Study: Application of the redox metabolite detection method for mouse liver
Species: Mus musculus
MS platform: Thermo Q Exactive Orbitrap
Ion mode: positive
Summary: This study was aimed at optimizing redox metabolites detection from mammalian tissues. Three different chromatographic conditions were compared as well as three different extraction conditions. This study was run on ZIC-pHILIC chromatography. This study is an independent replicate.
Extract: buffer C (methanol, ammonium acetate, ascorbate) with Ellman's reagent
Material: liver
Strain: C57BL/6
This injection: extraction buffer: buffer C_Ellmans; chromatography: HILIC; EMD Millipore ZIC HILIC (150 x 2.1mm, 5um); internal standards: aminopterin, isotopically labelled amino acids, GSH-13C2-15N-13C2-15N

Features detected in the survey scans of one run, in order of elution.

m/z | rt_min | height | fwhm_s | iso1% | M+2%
208.191 | 11.45 | 3.2e4 | 15 | - | -
280.162 | 11.45 | 3.0e4 | 9 | - | -
139.075 | 11.45 | 2.7e4 | 13 | - | -
192.050 | 11.49 | 2.2e5 | 13 | - | -
311.101 | 11.49 | 2.0e5 | 15 | - | -
128.953 | 11.49 | 1.4e5 | 28 | - | -
689.210 | 11.49 | 9.5e4 | 22 | - | -
292.113 | 11.49 | 7.0e4 | 13 | - | -
398.933 | 11.49 | 4.7e4 | 20 | - | -
157.080 | 11.49 | 4.6e4 | 24 | - | -
249.071 | 11.49 | 4.0e4 | 11 | - | -
149.060 | 11.49 | 4.0e4 | 33 | - | -
526.431 | 11.49 | 4.0e4 | 52 | - | -
332.108 | 11.49 | 3.9e4 | 13 | - | -
250.051 | 11.49 | 3.2e4 | 13 | - | -
287.221 | 11.49 | 3.1e4 | 13 | - | -
252.123 | 11.49 | 3.0e4 | 9 | - | -
267.107 | 11.53 | 3.2e4 | 22 | - | -
468.389 | 11.53 | 3.2e4 | 18 | - | -
261.121 | 11.53 | 2.9e4 | 11 | - | -
645.131 | 11.56 | 2.1e5 | 15 | 23 | 16
139.018 | 11.56 | 1.4e5 | 53 | - | -
164.930 | 11.56 | 1.0e5 | 26 | - | -
262.907 | 11.56 | 8.2e4 | 22 | - | -
323.069 | 11.56 | 7.0e4 | 13 | - | -
318.967 | 11.56 | 5.9e4 | 39 | - | -
283.957 | 11.56 | 5.6e4 | 33 | - | -
450.018 | 11.56 | 4.5e4 | 24 | - | -
302.989 | 11.56 | 3.2e4 | 24 | - | -
448.290 | 11.56 | 3.2e4 | 37 | - | -
186.149 | 11.56 | 2.9e4 | 9 | - | -
146.081 | 11.56 | 2.8e4 | 18 | - | -
96.044 | 11.56 | 2.6e4 | 24 | - | -
146.165 | 11.60 | 2.0e5 | 22 | - | -
132.102 | 11.60 | 7.5e4 | 46 | - | -
220.925 | 11.60 | 6.8e4 | 26 | - | -
667.112 | 11.60 | 6.7e4 | 15 | - | -
217.950 | 11.60 | 6.1e4 | 28 | - | -
144.048 | 11.60 | 5.4e4 | 39 | - | -
340.081 | 11.60 | 4.2e4 | 9 | - | -
